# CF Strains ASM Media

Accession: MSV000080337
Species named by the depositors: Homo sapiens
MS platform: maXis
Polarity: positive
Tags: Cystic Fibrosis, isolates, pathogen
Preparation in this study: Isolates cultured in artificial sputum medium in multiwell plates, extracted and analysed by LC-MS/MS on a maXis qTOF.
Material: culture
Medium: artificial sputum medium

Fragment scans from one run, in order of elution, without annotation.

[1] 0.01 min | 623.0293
strong (>30%): 540.0070 558.0184 623.0293
medium (5-30%): 168.0016 268.9965 287.9533 331.9539 349.9471 393.9690 395.9639 413.9729 414.9737 415.9669 475.9906 477.9826 540.0640 541.0205 559.0239

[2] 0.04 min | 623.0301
strong (>30%): 351.9580 475.9890 477.9928 540.0037 541.0022 558.0072 623.0274
medium (5-30%): 186.9644 248.9822 254.3130 273.0116 290.9248 331.9572 352.9432 393.9713 413.9725 416.9591 455.9862 620.9218

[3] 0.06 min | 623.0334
strong (>30%): 393.9717 477.9934 540.0069 558.0121 623.0323
medium (5-30%): 125.9999 204.9733 209.9697 308.8218 349.9639 352.9432 364.3229 371.9687 395.9649 413.9823 415.9763 416.9764 455.9908 464.8716 475.6612 519.9845 619.9119

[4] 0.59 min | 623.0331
strong (>30%): 477.9900 540.0053 623.0262
medium (5-30%): 131.9594 152.0611 159.0304 178.0614 196.8843 227.1372 230.9276 269.9348 288.9203 310.9941 313.0561 318.0845 351.9600 391.9761 456.0001 457.9821 541.0285 558.0140 559.0082

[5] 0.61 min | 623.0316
strong (>30%): 152.0617 475.9977 540.0027 558.0209 623.0296
medium (5-30%): 112.0484 185.9505 228.1388 244.9294 269.9395 270.9332 289.9393 393.9690 398.3893 412.0055 413.9781 415.9803 455.9803 477.9918 538.1677 541.0099 578.0880

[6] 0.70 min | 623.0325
strong (>30%): 136.0643 540.0036 541.0005 623.0326
medium (5-30%): 137.0703 248.9903 287.9548 290.0514 331.9487 353.9456 413.9704 415.9772 455.9940 478.9832 510.0600 556.6028 558.0172 559.0112 597.3300

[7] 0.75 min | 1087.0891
strong (>30%): 166.0876 922.0112 923.0111
medium (5-30%): 107.0512 120.0826 167.0883 291.0485 306.0548 557.1906 922.1413

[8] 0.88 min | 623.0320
strong (>30%): 393.9727 415.9722 455.9841 477.9908 478.9967 540.0051 623.0344
medium (5-30%): 84.0795 204.9709 242.1483 287.9618 330.0466 351.1643 351.9586 354.9383 373.9644 395.9737 413.9753 519.9995 540.9957 558.0170

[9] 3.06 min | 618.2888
strong (>30%): 141.1017 144.0789 155.0854 159.0943 204.0943 222.0905 275.1409 286.1832 301.1786 303.1125 334.1618 393.9678 478.0026 482.1558 540.0049 542.2197
medium (5-30%): 130.0505 168.0832 289.9619 291.0054 497.1992 505.3213

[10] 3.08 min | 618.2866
strong (>30%): 86.1019 141.0646 141.1012 143.0809 155.1175 167.9981 171.1186 209.0776 216.1000 227.1550 272.1774 300.1720 319.1199 331.9415 353.9597 414.0577 475.9849 477.9820 505.2093 540.0076 558.0197 616.3976

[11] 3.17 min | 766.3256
strong (>30%): 213.0892 407.1938 408.1996
medium (5-30%): 155.0817 161.0910 166.0857 197.1270 229.1248 235.1059 260.1185 278.2325 292.1316 324.1103 335.1400 353.1509 409.2013 536.2355 538.2233 574.2405 583.2406 592.2856 766.3154

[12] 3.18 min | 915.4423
strong (>30%): 488.1961
medium (5-30%): 173.1357 203.1054 204.0936 216.1440 329.1824 330.1870 341.1383 357.1797 369.1843 429.2509 470.1914 471.1841 489.2002 495.1846 553.2875 567.5931 587.2629 715.3215 757.4688 899.4448 915.4449

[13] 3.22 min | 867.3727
strong (>30%): 508.2396 509.2426
medium (5-30%): 112.0526 155.0864 168.8055 316.1197 325.1856 343.1671 360.1375 368.1698 413.2168 429.2538 430.1927 440.0744 492.2361 510.2437 597.2402 615.2603 637.2776 702.3042 849.3729 867.3724

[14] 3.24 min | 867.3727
strong (>30%): 508.2380
medium (5-30%): 187.1125 228.1352 256.1199 256.1517 299.1111 325.2287 329.1852 351.1716 393.1821 407.1980 430.1922 491.2112 508.9605 509.2409 615.2559 637.2794 702.3149 703.2885 831.3578 863.4448 867.3658

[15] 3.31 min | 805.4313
strong (>30%): 375.1524 429.2340 478.2488 587.3004 593.2779 594.2837 674.3379 787.4144 805.4281
medium (5-30%): 185.1694 189.0856 199.0717 328.1114 347.1559 359.1863 468.2451 470.2285 493.2201 569.2946 575.2650 588.3099 656.3241

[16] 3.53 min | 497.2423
strong (>30%): 201.1243 263.1377
medium (5-30%): 90.0585 114.0923 116.0762 127.0910 136.0777 155.1150 173.0676 185.1625 188.0980 189.1586 203.0795 247.1492 264.1414 279.1183 324.1505 342.1802 412.1346 442.2287 445.2559 495.2904

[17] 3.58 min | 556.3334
strong (>30%): 120.0850 173.1303 231.0965
medium (5-30%): 86.0650 129.1045 170.1044 174.1702 185.1673 207.1333 210.1619 213.1582 214.1960 217.1427 229.1215 263.1406 284.1467 312.1104 344.1859 352.1033 354.2775 401.1673 480.2411

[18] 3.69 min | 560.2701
strong (>30%): 120.0816 302.1515
medium (5-30%): 86.0982 116.0753 173.1296 185.1623 201.1040 223.1053 228.1625 239.7488 244.1012 263.1059 275.1173 275.1503 304.1303 325.9241 329.1511 330.1697 342.1518 356.2142 383.0692 472.1854

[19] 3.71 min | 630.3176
strong (>30%): 455.2238
medium (5-30%): 134.0776 203.1391 205.0969 211.1493 300.1433 311.1770 335.1375 336.1485 341.1387 359.1921 398.8535 403.1582 447.2298 456.2311 457.2079 512.2753 516.2444 534.2399 538.2331 548.2750 613.2843

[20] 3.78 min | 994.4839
strong (>30%): 521.2801 699.3035 717.3164 812.3746 824.3608 829.4092 830.4031 994.4785
medium (5-30%): 187.1070 356.1945 444.2462 474.2198 486.2278 508.7183 511.2321 523.1802 588.2529 624.3341 716.3170 811.3938 831.3954 991.0460

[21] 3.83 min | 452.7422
strong (>30%): 136.0778 229.1558
medium (5-30%): 119.0553 120.0832 121.0666 152.1118 155.1150 183.1205 227.0950 230.1527 242.1311 247.1366 261.1227 272.1235 292.1278 339.1993 357.2151 392.2294 400.1827 401.1852 402.2431 449.1487

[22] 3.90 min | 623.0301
strong (>30%): 263.1018 331.9501 455.9773 475.9956 540.0079 558.0168 623.0258
medium (5-30%): 116.1118 152.0627 155.0778 242.1898 357.1830 368.0732 393.9642 410.2439 413.9645 429.9809 477.9854 522.1802 535.2476 540.9842 620.8668

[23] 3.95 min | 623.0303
strong (>30%): 455.9914 477.9884 540.0061 623.0352
medium (5-30%): 129.1021 182.9725 185.1597 197.1273 207.1104 211.1059 292.9354 315.0036 320.1152 333.9367 415.9680 416.9749 436.0052 445.2391 457.9892 475.9919 558.0156 570.2712

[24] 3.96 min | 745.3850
strong (>30%): 315.1437 431.2471 745.3912
medium (5-30%): 66.9347 130.0527 159.0928 181.0640 205.1114 261.1538 287.1481 299.1724 301.0187 316.1537 329.1515 336.1523 340.1842 341.2556 432.2593 485.2563 543.3031 606.1996 701.8079

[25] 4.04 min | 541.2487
strong (>30%): 120.0844 247.1111
medium (5-30%): 84.0832 130.0913 182.1321 200.1415 228.1358 230.1157 234.1194 245.0849 245.1378 248.1173 263.1375 267.2129 278.1164 295.1947 309.1572 323.1100 330.2236 426.1953 455.7026 539.2525

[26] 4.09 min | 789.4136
strong (>30%): 431.1907 488.2083 530.2591 573.3023 601.2969 789.4142
medium (5-30%): 141.1048 169.0994 216.0940 320.1304 360.1535 417.1907 475.2488 481.2697 489.2167 502.2646 527.2711 574.3145 583.2964 602.2950 714.3820 715.3782

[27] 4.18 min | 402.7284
strong (>30%): 120.0827 213.0871 326.1709
medium (5-30%): 93.0714 102.0596 121.0888 122.0990 138.0892 140.1453 185.0914 195.0948 211.1465 217.1152 220.1573 247.1399 255.0712 259.0203 267.1388 307.2099 327.1735 328.1837 380.2248

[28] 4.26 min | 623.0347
strong (>30%): 393.9710 413.9789 455.9903 475.9880 477.9932 491.2645 540.0085 558.0158 623.0346
medium (5-30%): 86.1002 111.0932 153.0475 211.1496 233.9705 257.9782 268.1158 296.1964 300.1161 329.9651 342.9951 371.1464 379.2165

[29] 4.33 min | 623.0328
strong (>30%): 331.9511 395.9610 415.9707 475.9934 540.0106 541.0079 558.0142 607.9559 623.0353
medium (5-30%): 136.0747 166.9306 229.1578 249.1283 282.1487 309.9553 329.9563 393.9672 411.9863 457.9815 476.9843 520.0977 550.0984

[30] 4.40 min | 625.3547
strong (>30%): 540.0021 622.0276 623.0338
medium (5-30%): 86.0964 90.9720 120.0844 127.0462 182.0838 185.1761 232.1162 245.0475 249.1297 303.1712 330.1787 331.9501 477.9922 517.9962 541.0057 558.0198 559.0157 602.0174 622.1230

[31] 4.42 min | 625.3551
strong (>30%): 622.0293 623.0353
medium (5-30%): 120.0822 136.1108 166.0841 214.0942 221.1301 222.9088 231.1180 249.1258 289.9463 290.9272 327.1601 330.1810 338.8765 393.9742 437.0811 475.9930 493.7122 540.0061 542.0012 572.2099

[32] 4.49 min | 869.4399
strong (>30%): 263.0956 391.1560 445.2020 457.1740 492.2021 493.2122 502.2309 556.2418 573.2724 575.2543 591.2742 687.3577 704.3652 705.3734 851.4231 869.4406
medium (5-30%): 373.1479 478.2094 574.2581 592.2759 676.3919 852.4257

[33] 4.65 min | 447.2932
strong (>30%): 447.2928
medium (5-30%): 117.0757 133.0439 136.0784 140.9088 141.0953 142.0887 145.0445 149.0312 161.0783 176.0669 184.8922 198.8611 213.1268 224.9405 230.9849 236.9595 244.9137 250.8203 286.1428 316.9261 445.2479

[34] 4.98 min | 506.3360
strong (>30%): 110.1063 185.1299 204.8594 238.1051 240.9354 264.1442 270.9624 309.9018 319.2231 320.8945 380.1765 411.9850 413.2570 414.9761 415.2678 473.2359 486.9861 488.9753 497.9790 506.3334
medium (5-30%): 209.0976 300.9082

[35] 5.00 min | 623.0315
strong (>30%): 477.9911 540.0033 623.0329
medium (5-30%): 136.0874 151.0348 198.0907 245.0689 248.9209 313.1540 351.9627 371.9578 372.0997 382.4431 393.9739 399.0120 413.9815 415.9764 433.9801 475.9918 541.0107 558.0159 558.0660

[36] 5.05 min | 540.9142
strong (>30%): 210.0679 352.9470 354.9473 379.0327 380.0388 381.0289 540.9087
medium (5-30%): 121.0315 153.0031 181.0622 200.9590 211.0751 290.9846 327.1311 353.9521 355.9463 381.0761 382.0356 383.0348 444.9249 446.9160 538.9118

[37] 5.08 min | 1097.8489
strong (>30%): 538.9148 540.9139 542.9117 560.8986 562.8995
medium (5-30%): 249.1093 317.3827 352.9446 482.9372 539.0421 539.9163 541.9153 543.9116 561.9029 562.9677 563.8928 564.8941
weak (<5%): 291.0697 544.2719 544.9044 557.1326 643.4468

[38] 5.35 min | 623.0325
strong (>30%): 477.9883 479.0009 540.0052 558.0183 623.0315
medium (5-30%): 119.0476 139.0640 162.0941 266.9530 270.9137 285.9680 318.1518 354.9403 368.0431 368.9245 391.9682 416.0084 455.9877 461.5218 475.9939 590.6877 619.5704

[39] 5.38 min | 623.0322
strong (>30%): 76.9415 162.0511 196.0567 230.0110 349.9680 385.1736 393.9692 411.9813 413.9748 415.9690 437.7672 455.9858 475.9967 477.9903 490.9689 540.0095 541.0098 558.0227 623.0301
medium (5-30%): 103.0056 394.9758 433.9907

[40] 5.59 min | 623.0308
strong (>30%): 477.9941 539.9999 621.4208 623.0331
medium (5-30%): 156.9475 168.1141 229.9167 235.0997 270.9725 287.1053 312.9329 330.0754 362.6894 371.9737 413.9766 414.9725 415.9611 425.1699 436.0015 455.9864 476.9973 541.0101

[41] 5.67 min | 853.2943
strong (>30%): 409.1628 410.1636
medium (5-30%): 88.0477 102.0516 124.9955 132.0095 245.0412 246.9774 290.7103 307.1472 404.8548 405.2159 410.2603 411.1690 465.3387 466.3169 467.1116 468.1174 469.1483 537.1720 616.0177 793.1149

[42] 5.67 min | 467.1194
strong (>30%): 409.1631
medium (5-30%): 93.0714 104.0554 148.0258 148.9268 167.0898 203.0371 245.1470 274.9627 306.8268 335.2090 346.0313 348.2386 348.9921 353.8288 371.2264 387.1736 391.2245 402.8215 409.2350 410.1660 417.1538

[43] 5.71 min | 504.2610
strong (>30%): 409.1619 410.1666
medium (5-30%): 85.0667 86.1112 105.0676 106.1196 115.0882 118.0895 163.1134 165.9817 190.9551 197.0656 289.1049 300.1090 303.1436 333.1632 378.0288 401.0681 409.2343 410.2127 412.1655 444.3089

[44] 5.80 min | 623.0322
strong (>30%): 282.2812 477.9822 540.0056 623.0346
medium (5-30%): 180.9378 182.9487 232.0771 249.1881 272.9265 276.2733 289.9403 289.9994 351.9533 354.0125 395.9749 415.9757 453.1855 462.3340 484.0175 491.1986 558.0279 621.4194

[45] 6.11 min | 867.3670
strong (>30%): 453.1674
medium (5-30%): 437.1963 454.1714 455.1693 456.1671
weak (<5%): 172.9866 186.0888 310.2276 397.9808 404.7429 410.2885 419.0521 435.8563 438.1945 453.1092 453.8351 457.1719 458.8523 500.8759 611.4921 769.0065 865.0170

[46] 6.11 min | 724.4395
strong (>30%): 437.1938 438.1958
medium (5-30%): 115.0328 136.0760 151.0057 275.2167 288.2550 310.2801 317.8752 341.3071 346.0129 409.0815 437.1146 438.3165 439.1993 520.6418 530.1235 549.3620 556.9826 576.4834 611.1923 721.3050

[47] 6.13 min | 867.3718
strong (>30%): 453.1682
medium (5-30%): 253.1037 437.1945 454.1703 455.1712
weak (<5%): 82.9841 119.0889 126.0713 135.0832 143.1167 156.1070 238.0288 244.1367 247.1025 286.7384 364.7291 367.1552 415.2157 438.1967 453.3126 456.1679 457.1254

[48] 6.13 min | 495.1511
strong (>30%): 437.1936 438.1935
medium (5-30%): 86.0983 109.1033 111.0429 125.0091 131.0043 173.1279 184.0727 189.0126 207.0992 224.8780 253.0404 286.3111 305.2030 318.8188 321.2084 349.0146 409.1701 437.2437 441.9156 451.2664

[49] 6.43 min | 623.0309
strong (>30%): 393.9593 540.0065 558.0183 623.0331
medium (5-30%): 133.0690 147.9532 162.9658 187.1640 191.9572 272.9359 289.9346 317.0498 322.7061 330.1330 348.9065 351.9732 393.9940 437.1891 455.9898 477.9944 554.6718 583.2130

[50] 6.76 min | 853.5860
strong (>30%): 518.3215 853.5799
medium (5-30%): 86.1001 104.1074 117.0930 165.1581 175.1307 184.0776 204.0865 233.1683 264.2705 292.9789 358.2022 419.1010 459.2468 472.9943 519.3174 578.2850 578.5233 766.0108 808.0066 851.4370

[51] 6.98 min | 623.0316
strong (>30%): 166.0867 283.0202 540.0057 619.5306 623.0363
medium (5-30%): 111.9979 194.0855 278.8528 289.9368 290.9400 333.2031 351.9655 352.0214 371.9622 382.3037 393.2103 395.9668 457.0911 477.9945 571.2452 581.3091 620.2186

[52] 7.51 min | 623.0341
strong (>30%): 176.0642 475.9964 477.9901 540.0043 541.0027 623.0344
medium (5-30%): 129.1452 135.0854 247.9311 264.3286 265.2828 289.9414 291.9351 303.2058 351.9622 362.1822 368.8403 465.2315 478.0700 558.0620 559.0532 618.0651

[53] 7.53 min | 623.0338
strong (>30%): 108.0470 157.1393 242.2797 269.9330 329.2345 331.0115 337.0240 371.9674 373.9646 393.9721 415.9712 434.0197 455.9850 457.9756 477.9857 478.9790 540.0106 558.0199 584.6401 623.0288
medium (5-30%): 310.9247 520.1385

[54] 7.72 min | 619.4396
strong (>30%): 184.0761 207.1281 394.0297 455.9842 477.9882 540.0121 558.0093 619.4359
medium (5-30%): 84.0888 204.9766 224.9796 227.1315 235.2403 257.9529 291.9391 319.1103 336.2878 351.9613 373.9514 386.3143 475.9957 581.4539

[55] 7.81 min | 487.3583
strong (>30%): 487.3621
medium (5-30%): 111.0827 158.9111 217.0831 226.9515 239.1311 274.9992 294.0518 296.3297 304.2696 313.0491 330.1984 333.9657 343.2233 358.2212 361.8005 373.2248 376.1722 381.3252 391.1934 444.2421
weak (<5%): 352.0217

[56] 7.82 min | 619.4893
strong (>30%): 184.0729 321.2405 322.2417 329.9529 415.9724 477.9843 540.0054
medium (5-30%): 89.0579 186.0808 220.0542 229.2151 233.1745 245.1566 252.2722 323.2382 373.9663 392.9686 443.3376 477.0106 615.5891 616.4426 617.3480

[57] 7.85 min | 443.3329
strong (>30%): 443.3335
medium (5-30%): 102.0919 109.1013 119.0108 124.9357 137.0751 142.9575 144.0815 168.0859 175.8035 184.0689 197.0490 210.0995 239.2388 282.2826 283.2586 284.2699 298.1359 341.3256 359.0232 368.3371 441.4020

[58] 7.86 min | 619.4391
strong (>30%): 619.4399
medium (5-30%): 164.0107 186.9604 231.1121 246.9214 264.2735 268.9218 283.2586 321.2448 373.9627 414.0421 417.8042 457.9685 460.3187 475.9918 477.9850 479.2580 481.3885 540.0090 543.8633 558.0259 617.3809

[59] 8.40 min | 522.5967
strong (>30%): 522.5956
medium (5-30%): 99.0440 151.1500 184.0715 197.0768 213.0544 219.2029 235.2553 246.9651 247.9063 265.0047 270.3186 284.7392 331.2106 382.3234 385.8100 425.4079 443.7478 465.2104 506.3587 519.7490 520.2657

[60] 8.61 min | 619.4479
strong (>30%): 117.0912 137.1356 138.0543 175.1325 176.1330 180.1311 233.1806 264.2666 274.6994 282.2775 338.3392 349.2635 363.1743 398.9652 403.9078 412.9910 427.3372 477.3595 557.1707 604.5933 617.5068
medium (5-30%): 486.0706

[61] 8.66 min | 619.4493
strong (>30%): 233.1804 264.2687 604.6022
medium (5-30%): 121.0316 135.0069 136.0482 176.1355 184.0712 237.2197 261.1099 265.0110 279.1616 304.9633 339.2573 347.1489 363.0642 401.3507 503.2945 602.5297 617.4593 617.4969 617.5828

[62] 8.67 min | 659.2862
strong (>30%): 659.2854
medium (5-30%): 97.0422 97.1029 127.0731 184.0802 185.0787 186.0795 198.9284 258.0993 260.2145 274.0933 337.0182 339.0230 379.2859 412.9825 467.2059 527.2028 551.3219 552.5066 582.2441 583.2468 584.2603

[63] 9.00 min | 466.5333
strong (>30%): 466.5375
medium (5-30%): 98.9847 119.0868 141.1026 157.0897 199.0549 201.0483 219.0383 239.1528 244.8674 313.2745 337.2544 369.9910 381.1858 384.0943 386.2908 407.8367 410.3616 440.9972 450.5114 450.6970 464.3324
